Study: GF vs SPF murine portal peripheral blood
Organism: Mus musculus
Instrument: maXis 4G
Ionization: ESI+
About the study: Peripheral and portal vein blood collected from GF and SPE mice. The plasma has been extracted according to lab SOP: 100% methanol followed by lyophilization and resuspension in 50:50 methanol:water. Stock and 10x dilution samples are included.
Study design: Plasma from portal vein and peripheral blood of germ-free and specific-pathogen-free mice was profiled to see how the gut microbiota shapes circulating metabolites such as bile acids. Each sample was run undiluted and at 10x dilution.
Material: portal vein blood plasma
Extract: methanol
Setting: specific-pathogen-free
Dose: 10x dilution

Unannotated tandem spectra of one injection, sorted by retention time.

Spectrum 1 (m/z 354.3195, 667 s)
mz_values <- c(75.027, 85.104, 111.064, 113.080, 117.075, 121.071, 125.006, 145.106, 184.075, 230.142, 264.267, 295.279, 313.290, 314.293, 315.294, 331.302, 332.306, 354.320)
intensity_values <- c(16, 11, 10, 10, 19, 7, 9, 7, 15, 7, 9, 7, 13, 7, 8, 100, 22, 28)

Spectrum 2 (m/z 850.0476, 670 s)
mz_values <- c(86.099, 125.002, 146.984, 175.994, 179.978, 184.075, 227.928, 228.916, 245.936, 248.912, 317.937, 340.939, 443.240, 675.987, 808.000, 809.003, 847.591, 850.046)
intensity_values <- c(20, 9, 8, 15, 8, 34, 7, 12, 17, 16, 9, 8, 8, 9, 100, 13, 7, 35)

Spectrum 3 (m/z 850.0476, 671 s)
mz_values <- c(184.074, 235.971, 238.131, 246.922, 319.933, 389.933, 478.331, 502.334, 506.351, 523.742, 543.960, 675.959, 802.549, 808.002, 809.003, 848.475, 848.514, 850.044)
intensity_values <- c(79, 6, 6, 8, 6, 6, 17, 13, 8, 6, 10, 6, 6, 100, 22, 8, 8, 10)

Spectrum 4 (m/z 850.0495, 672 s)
mz_values <- c(81.070, 184.074, 245.935, 248.913, 278.929, 279.164, 293.973, 295.104, 359.946, 378.847, 451.949, 502.330, 536.020, 655.940, 675.973, 678.025, 808.002, 808.597)
intensity_values <- c(6, 64, 6, 11, 6, 6, 7, 6, 10, 6, 6, 10, 5, 6, 8, 9, 100, 5)

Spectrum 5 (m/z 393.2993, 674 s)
mz_values <- c(85.067, 86.098, 125.023, 184.076, 189.002, 207.074, 233.111, 245.183, 255.092, 279.017, 279.123, 331.166, 332.296, 353.285, 359.786, 375.152, 391.355, 393.296)
intensity_values <- c(10, 8, 11, 24, 9, 7, 9, 7, 7, 7, 8, 8, 8, 22, 9, 7, 7, 100)

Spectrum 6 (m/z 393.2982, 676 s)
mz_values <- c(89.062, 123.043, 167.034, 169.161, 209.085, 234.143, 237.087, 242.147, 333.137, 335.186, 339.173, 342.203, 343.217, 359.285, 378.311, 385.254, 391.196, 393.294)
intensity_values <- c(16, 10, 11, 10, 10, 16, 9, 11, 17, 9, 9, 10, 13, 9, 10, 11, 8, 100)

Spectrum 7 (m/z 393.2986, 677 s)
mz_values <- c(149.021, 158.996, 160.988, 172.994, 184.073, 203.101, 205.084, 222.068, 251.124, 281.168, 333.179, 335.146, 347.190, 368.792, 373.266, 391.156, 391.247, 393.299)
intensity_values <- c(14, 6, 6, 7, 6, 6, 7, 6, 7, 7, 7, 10, 7, 6, 7, 7, 8, 100)

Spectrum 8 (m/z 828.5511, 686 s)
mz_values <- c(86.098, 146.983, 147.985, 163.016, 184.074, 239.238, 441.235, 478.322, 513.240, 550.335, 623.501, 624.517, 645.485, 646.483, 647.497, 769.477, 770.473, 828.550)
intensity_values <- c(10, 35, 2, 3, 37, 2, 3, 6, 5, 4, 9, 4, 44, 22, 4, 19, 5, 100)

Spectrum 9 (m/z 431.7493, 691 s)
mz_values <- c(86.098, 163.017, 174.988, 176.988, 179.018, 184.074, 188.999, 190.996, 194.996, 199.006, 207.031, 211.027, 215.031, 237.031, 382.169, 383.171, 385.167, 419.249)
intensity_values <- c(46, 45, 18, 21, 20, 100, 21, 20, 27, 19, 16, 23, 21, 17, 39, 25, 20, 18)

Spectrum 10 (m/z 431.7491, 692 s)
mz_values <- c(86.098, 87.099, 125.001, 140.987, 163.015, 170.994, 174.993, 177.023, 181.030, 184.074, 185.009, 189.009, 194.995, 209.017, 211.031, 213.020, 382.170, 419.262)
intensity_values <- c(73, 30, 63, 32, 39, 29, 40, 26, 32, 100, 26, 27, 28, 32, 30, 33, 44, 33)

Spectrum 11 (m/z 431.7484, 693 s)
mz_values <- c(85.102, 86.098, 104.109, 125.001, 150.986, 163.014, 165.023, 181.030, 183.032, 184.074, 189.007, 191.003, 205.020, 231.069, 251.059, 382.177, 385.170, 386.175)
intensity_values <- c(14, 50, 27, 54, 15, 28, 15, 17, 15, 100, 20, 18, 20, 15, 18, 25, 27, 18)

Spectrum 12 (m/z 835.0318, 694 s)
mz_values <- c(86.097, 91.058, 125.001, 146.984, 166.065, 184.075, 185.080, 419.253, 478.328, 479.333, 496.231, 498.231, 514.248, 550.327, 551.337, 647.495, 831.548, 832.583)
intensity_values <- c(8, 4, 13, 6, 4, 100, 4, 5, 32, 8, 6, 4, 7, 24, 7, 5, 10, 11)

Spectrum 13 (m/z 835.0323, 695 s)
mz_values <- c(86.098, 119.086, 124.999, 146.981, 163.017, 184.074, 185.077, 419.259, 478.328, 479.332, 496.235, 550.329, 551.325, 551.343, 623.501, 831.554, 832.587, 835.029)
intensity_values <- c(5, 5, 10, 10, 7, 100, 8, 6, 34, 7, 6, 30, 7, 6, 6, 9, 12, 6)

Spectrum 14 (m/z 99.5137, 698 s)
mz_values <- c(78.999, 80.000, 88.004, 89.004, 93.893, 97.012, 98.009)
intensity_values <- c(8, 15, 41, 11, 7, 100, 26)

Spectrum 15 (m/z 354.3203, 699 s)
mz_values <- c(75.028, 77.007, 79.021, 89.043, 99.064, 99.115, 111.065, 111.120, 121.070, 153.100, 230.148, 296.284, 313.291, 314.295, 331.304, 332.305, 349.317, 354.317)
intensity_values <- c(11, 13, 8, 7, 18, 6, 7, 8, 8, 8, 7, 11, 25, 6, 100, 16, 9, 37)

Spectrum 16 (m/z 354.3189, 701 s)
mz_values <- c(77.009, 93.039, 95.018, 99.063, 99.121, 113.080, 131.088, 135.095, 147.084, 295.282, 296.292, 313.297, 314.291, 331.303, 332.307, 333.322, 349.313, 354.320)
intensity_values <- c(9, 4, 5, 9, 4, 12, 10, 6, 9, 6, 4, 34, 8, 100, 19, 4, 17, 43)

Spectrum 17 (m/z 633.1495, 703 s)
mz_values <- c(207.035, 223.064, 225.041, 226.048, 227.044, 281.056, 285.026, 299.074, 356.066, 357.070, 371.087, 371.118, 372.111, 373.098, 374.097, 375.097, 631.441, 633.150)
intensity_values <- c(2, 4, 4, 2, 2, 3, 2, 2, 3, 2, 2, 3, 2, 10, 2, 2, 2, 100)

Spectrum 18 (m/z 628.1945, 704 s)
mz_values <- c(167.058, 223.066, 225.046, 266.997, 281.053, 285.011, 299.060, 300.062, 301.055, 355.070, 356.072, 357.068, 359.028, 371.103, 372.104, 445.118, 446.117, 625.300)
intensity_values <- c(22, 67, 61, 36, 31, 52, 56, 20, 17, 69, 17, 20, 26, 100, 56, 26, 20, 20)

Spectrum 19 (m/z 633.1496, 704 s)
mz_values <- c(123.041, 195.067, 195.099, 223.065, 263.120, 268.997, 297.107, 299.101, 355.076, 356.062, 357.072, 361.051, 372.107, 373.096, 375.261, 431.087, 585.537, 633.153)
intensity_values <- c(4, 5, 4, 4, 5, 4, 4, 5, 6, 7, 9, 4, 9, 6, 4, 6, 8, 100)

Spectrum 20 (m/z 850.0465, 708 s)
mz_values <- c(79.057, 83.087, 86.100, 125.001, 146.986, 163.018, 184.076, 244.922, 363.989, 478.330, 550.333, 551.340, 649.519, 651.542, 671.504, 672.508, 795.494, 807.997)
intensity_values <- c(9, 8, 10, 11, 23, 19, 100, 11, 10, 13, 40, 9, 11, 8, 14, 8, 12, 82)

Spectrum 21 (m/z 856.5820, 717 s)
mz_values <- c(86.098, 125.001, 131.087, 146.983, 161.135, 184.074, 185.076, 550.326, 651.530, 671.490, 672.498, 673.511, 674.516, 795.484, 796.505, 797.516, 854.568, 856.575)
intensity_values <- c(18, 14, 9, 59, 6, 59, 15, 9, 10, 23, 11, 24, 13, 17, 6, 9, 100, 85)

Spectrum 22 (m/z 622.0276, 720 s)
mz_values <- c(125.995, 227.927, 228.910, 229.924, 265.950, 267.938, 269.935, 287.946, 289.942, 329.958, 331.952, 351.958, 415.971, 455.994, 477.993, 540.006, 558.036, 622.029)
intensity_values <- c(3, 4, 2, 4, 2, 2, 4, 3, 3, 2, 3, 2, 3, 3, 3, 11, 2, 100)

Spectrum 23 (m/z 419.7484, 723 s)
mz_values <- c(86.097, 125.001, 163.015, 167.003, 170.997, 174.988, 184.075, 185.009, 185.079, 193.002, 193.029, 199.026, 211.030, 229.038, 263.061, 265.071, 358.172, 361.169)
intensity_values <- c(33, 60, 33, 23, 16, 16, 100, 19, 23, 20, 16, 15, 22, 29, 16, 16, 22, 41)

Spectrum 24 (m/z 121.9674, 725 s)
mz_values <- c(80.932, 121.967)
intensity_values <- c(8, 100)

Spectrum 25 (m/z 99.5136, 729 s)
mz_values <- c(79.000, 79.995, 88.006, 89.005, 97.011, 98.008)
intensity_values <- c(21, 6, 58, 42, 100, 36)

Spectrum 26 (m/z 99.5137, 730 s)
mz_values <- c(79.001, 83.999, 84.996, 88.006, 89.002, 97.010, 98.011)
intensity_values <- c(33, 12, 19, 80, 32, 100, 56)

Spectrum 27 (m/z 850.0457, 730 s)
mz_values <- c(86.097, 124.999, 146.984, 175.989, 184.074, 185.079, 215.972, 299.928, 319.938, 379.204, 543.963, 551.321, 650.842, 673.524, 675.976, 807.997, 809.005, 847.605)
intensity_values <- c(10, 10, 11, 6, 50, 10, 6, 6, 9, 6, 6, 7, 5, 13, 10, 100, 14, 7)

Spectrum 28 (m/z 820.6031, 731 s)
mz_values <- c(86.097, 125.000, 146.984, 184.075, 185.078, 478.332, 801.600, 804.554, 818.609, 820.600)
intensity_values <- c(5, 4, 3, 100, 10, 3, 2, 3, 4, 11)

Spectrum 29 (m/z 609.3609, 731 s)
mz_values <- c(86.099, 104.110, 124.999, 182.996, 184.073, 185.070, 214.074, 231.002, 323.294, 325.149, 337.153, 371.099, 491.263, 508.365, 567.088, 606.456, 607.321, 609.362)
intensity_values <- c(4, 5, 4, 4, 15, 5, 4, 4, 4, 4, 4, 4, 4, 4, 5, 4, 7, 100)

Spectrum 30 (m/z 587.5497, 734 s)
mz_values <- c(115.076, 164.118, 212.131, 243.048, 255.116, 257.045, 264.130, 339.159, 343.070, 351.143, 391.388, 399.224, 431.290, 533.499, 559.029, 559.377, 585.530, 587.548)
intensity_values <- c(2, 2, 2, 2, 2, 2, 2, 2, 2, 2, 2, 2, 2, 2, 2, 2, 3, 100)

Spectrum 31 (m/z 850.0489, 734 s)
mz_values <- c(86.096, 127.118, 170.989, 184.075, 232.035, 245.938, 280.004, 305.973, 375.197, 503.332, 552.007, 808.003, 808.986, 809.994, 811.022, 846.536, 846.596, 850.051)
intensity_values <- c(6, 6, 6, 100, 6, 6, 5, 9, 6, 7, 6, 51, 15, 6, 6, 15, 6, 21)

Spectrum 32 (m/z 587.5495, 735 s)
mz_values <- c(89.067, 117.094, 118.075, 137.067, 137.101, 175.129, 179.033, 195.995, 198.990, 306.786, 349.153, 414.146, 419.242, 427.220, 439.240, 585.296, 585.532, 587.548)
intensity_values <- c(2, 2, 2, 2, 2, 1, 1, 2, 2, 1, 2, 2, 2, 3, 2, 3, 4, 100)

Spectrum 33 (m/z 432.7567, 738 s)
mz_values <- c(86.098, 124.999, 163.017, 164.995, 166.064, 171.000, 179.016, 184.075, 184.982, 186.988, 191.014, 199.003, 201.003, 223.025, 229.003, 229.036, 277.080, 361.172)
intensity_values <- c(68, 37, 54, 20, 28, 26, 19, 100, 18, 18, 25, 30, 34, 22, 18, 19, 19, 24)

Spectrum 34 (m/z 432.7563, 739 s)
mz_values <- c(86.097, 112.991, 125.003, 142.978, 143.000, 153.000, 157.020, 168.998, 169.019, 172.991, 179.002, 181.030, 184.075, 189.005, 209.016, 361.172, 419.255, 430.397)
intensity_values <- c(79, 23, 32, 22, 34, 24, 25, 20, 33, 21, 54, 22, 100, 41, 27, 49, 21, 22)

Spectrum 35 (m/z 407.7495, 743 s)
mz_values <- c(86.098, 125.001, 163.016, 170.995, 172.992, 174.990, 184.074, 184.991, 189.009, 191.003, 203.021, 225.045, 239.059, 334.171, 337.165, 338.173, 339.164, 407.752)
intensity_values <- c(41, 29, 70, 15, 22, 17, 68, 15, 44, 19, 23, 23, 18, 22, 100, 45, 49, 25)

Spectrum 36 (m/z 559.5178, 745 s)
mz_values <- c(121.058, 124.996, 179.108, 184.075, 205.084, 211.102, 228.058, 247.993, 251.042, 277.036, 282.287, 299.086, 337.162, 381.973, 498.912, 515.365, 557.822, 559.519)
intensity_values <- c(2, 1, 2, 3, 1, 2, 1, 1, 1, 1, 2, 2, 2, 1, 1, 1, 1, 100)

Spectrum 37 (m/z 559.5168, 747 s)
mz_values <- c(95.087, 231.138, 233.203, 279.227, 295.120, 308.293, 310.307, 343.141, 415.213, 456.214, 478.329, 485.232, 498.670, 539.435, 557.323, 557.528, 557.577, 559.517)
intensity_values <- c(1, 1, 1, 1, 1, 1, 1, 1, 1, 1, 1, 1, 1, 1, 1, 1, 1, 100)

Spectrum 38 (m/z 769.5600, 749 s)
mz_values <- c(125.001, 146.983, 184.074, 185.078, 575.506, 597.480, 721.476, 758.571, 759.573, 760.569)
intensity_values <- c(7, 8, 100, 5, 4, 3, 3, 16, 8, 3)

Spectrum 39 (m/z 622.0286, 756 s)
mz_values <- c(185.951, 212.919, 225.936, 227.924, 228.914, 229.920, 245.936, 267.943, 269.937, 270.924, 287.942, 371.970, 393.972, 455.993, 475.985, 477.987, 539.995, 622.030)
intensity_values <- c(3, 4, 3, 11, 6, 3, 4, 3, 3, 3, 5, 3, 4, 4, 3, 6, 5, 100)

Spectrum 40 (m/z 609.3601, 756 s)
mz_values <- c(98.060, 113.059, 155.068, 177.131, 187.112, 207.133, 225.040, 229.103, 240.104, 271.155, 272.117, 317.110, 342.187, 365.151, 537.236, 607.450, 607.528, 609.360)
intensity_values <- c(3, 4, 4, 4, 4, 4, 4, 3, 3, 3, 3, 3, 3, 3, 3, 4, 4, 100)

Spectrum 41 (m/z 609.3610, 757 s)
mz_values <- c(89.062, 101.099, 122.034, 149.024, 180.185, 199.056, 237.102, 247.044, 307.149, 371.115, 445.132, 478.296, 487.320, 563.436, 606.312, 606.352, 606.411, 609.358)
intensity_values <- c(2, 3, 3, 3, 3, 2, 5, 3, 3, 3, 3, 3, 2, 6, 4, 2, 5, 100)

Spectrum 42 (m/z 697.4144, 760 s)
mz_values <- c(81.032, 109.107, 118.087, 165.093, 177.128, 184.077, 257.144, 271.152, 299.066, 299.176, 326.050, 478.337, 479.329, 625.321, 640.531, 694.618, 695.530, 697.416)
intensity_values <- c(3, 2, 3, 3, 2, 20, 3, 5, 6, 4, 2, 3, 3, 4, 4, 6, 3, 100)

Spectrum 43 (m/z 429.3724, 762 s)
mz_values <- c(149.095, 163.018, 164.084, 165.091, 166.098, 174.991, 184.075, 185.008, 203.143, 225.040, 261.184, 289.222, 337.166, 338.154, 339.174, 427.198, 427.302, 429.373)
intensity_values <- c(12, 15, 11, 100, 18, 11, 38, 10, 10, 15, 17, 12, 28, 10, 16, 13, 17, 57)

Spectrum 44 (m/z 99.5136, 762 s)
mz_values <- c(79.001, 83.997, 88.006, 89.004, 97.012, 98.009)
intensity_values <- c(23, 4, 60, 22, 100, 25)

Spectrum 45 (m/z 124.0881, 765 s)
mz_values <- c(83.063, 83.939, 84.046, 84.945, 92.944, 107.073, 115.965, 116.973, 118.898, 124.089)
intensity_values <- c(2, 2, 2, 2, 2, 3, 18, 23, 2, 100)

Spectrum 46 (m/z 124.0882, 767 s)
mz_values <- c(79.056, 83.060, 84.944, 100.948, 101.949, 105.956, 110.944, 115.966, 116.975, 124.088)
intensity_values <- c(3, 4, 4, 4, 3, 4, 6, 19, 22, 100)

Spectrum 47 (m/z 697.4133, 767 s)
mz_values <- c(179.086, 181.085, 181.120, 184.075, 199.063, 252.266, 255.113, 264.270, 329.155, 360.335, 503.493, 520.505, 573.778, 651.410, 676.613, 682.574, 683.571, 697.415)
intensity_values <- c(4, 3, 3, 17, 3, 5, 3, 13, 3, 3, 4, 5, 4, 3, 4, 4, 3, 100)

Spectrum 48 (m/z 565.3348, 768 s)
mz_values <- c(123.044, 125.002, 135.974, 179.106, 190.026, 197.072, 281.296, 282.280, 283.287, 309.330, 310.311, 311.318, 327.339, 358.199, 519.334, 562.263, 563.450, 565.336)
intensity_values <- c(4, 4, 4, 4, 6, 4, 9, 45, 4, 4, 65, 8, 10, 4, 5, 4, 5, 100)

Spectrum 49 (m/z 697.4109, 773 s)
mz_values <- c(85.105, 99.080, 113.060, 157.087, 169.076, 183.101, 184.080, 343.180, 353.196, 391.158, 479.233, 625.312, 675.633, 693.628, 694.419, 694.578, 695.580, 697.414)
intensity_values <- c(3, 3, 3, 3, 3, 4, 12, 3, 3, 3, 3, 4, 4, 5, 3, 4, 5, 100)

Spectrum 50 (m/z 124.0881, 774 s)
mz_values <- c(84.059, 84.946, 95.086, 98.961, 115.965, 116.974, 124.089)
intensity_values <- c(4, 3, 3, 3, 33, 16, 100)

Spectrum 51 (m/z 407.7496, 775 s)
mz_values <- c(86.098, 125.000, 156.980, 163.015, 170.995, 174.991, 184.076, 185.013, 189.010, 226.047, 237.106, 239.058, 336.151, 337.169, 338.172, 339.166, 405.262, 407.746)
intensity_values <- c(41, 42, 14, 50, 43, 39, 37, 26, 16, 12, 12, 14, 13, 100, 24, 45, 13, 18)

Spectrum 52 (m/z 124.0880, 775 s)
mz_values <- c(79.950, 84.945, 98.962, 101.945, 102.956, 111.946, 115.965, 116.973, 124.088)
intensity_values <- c(5, 10, 4, 3, 9, 2, 26, 37, 100)

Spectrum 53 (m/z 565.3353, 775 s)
mz_values <- c(111.120, 123.044, 134.090, 167.111, 209.112, 281.294, 282.280, 309.326, 310.138, 310.310, 311.317, 327.351, 378.204, 524.406, 562.432, 563.361, 563.410, 565.335)
intensity_values <- c(3, 3, 3, 5, 4, 4, 14, 4, 5, 16, 5, 3, 4, 3, 6, 3, 4, 100)

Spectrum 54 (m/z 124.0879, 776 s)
mz_values <- c(84.058, 95.051, 97.065, 97.957, 98.961, 102.958, 105.944, 115.965, 116.898, 116.973, 124.089)
intensity_values <- c(3, 2, 2, 3, 3, 7, 2, 26, 1, 21, 100)

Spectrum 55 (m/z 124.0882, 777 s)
mz_values <- c(84.946, 97.956, 98.963, 101.952, 109.064, 115.942, 115.966, 116.974, 124.088)
intensity_values <- c(1, 3, 4, 3, 2, 1, 18, 25, 100)

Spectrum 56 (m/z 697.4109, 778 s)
mz_values <- c(181.089, 184.076, 194.995, 199.057, 229.010, 239.110, 266.022, 303.988, 307.092, 321.126, 355.108, 383.193, 434.243, 693.620, 694.626, 695.343, 695.551, 697.414)
intensity_values <- c(5, 11, 3, 3, 3, 3, 3, 4, 4, 3, 3, 3, 3, 5, 7, 8, 5, 100)

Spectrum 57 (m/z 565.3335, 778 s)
mz_values <- c(281.288, 282.279, 282.318, 283.286, 295.119, 299.306, 309.127, 309.326, 310.310, 311.313, 327.146, 327.335, 359.164, 395.171, 562.421, 563.257, 563.426, 565.332)
intensity_values <- c(5, 19, 3, 8, 3, 6, 6, 3, 18, 6, 3, 3, 3, 4, 6, 5, 10, 100)

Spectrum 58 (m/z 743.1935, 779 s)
mz_values <- c(149.045, 167.056, 184.075, 221.085, 225.043, 239.096, 281.050, 299.063, 300.062, 355.068, 359.028, 360.026, 415.038, 429.091, 503.108, 504.109, 599.508, 741.439)
intensity_values <- c(22, 13, 36, 10, 18, 19, 30, 100, 15, 14, 32, 16, 13, 27, 35, 12, 11, 47)

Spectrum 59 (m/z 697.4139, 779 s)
mz_values <- c(139.073, 151.075, 155.071, 183.057, 184.075, 213.107, 227.025, 277.220, 283.258, 287.210, 298.067, 465.300, 496.043, 540.525, 640.358, 675.606, 694.507, 697.413)
intensity_values <- c(4, 4, 8, 5, 13, 4, 5, 4, 5, 4, 4, 4, 4, 4, 4, 4, 4, 100)

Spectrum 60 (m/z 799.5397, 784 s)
mz_values <- c(86.097, 125.000, 146.982, 163.017, 184.074, 185.078, 263.237, 363.985, 443.262, 478.325, 502.332, 503.331, 504.339, 522.252, 576.506, 796.528, 796.594, 799.537)
intensity_values <- c(15, 17, 23, 5, 100, 7, 5, 9, 5, 8, 23, 8, 15, 6, 4, 6, 6, 6)
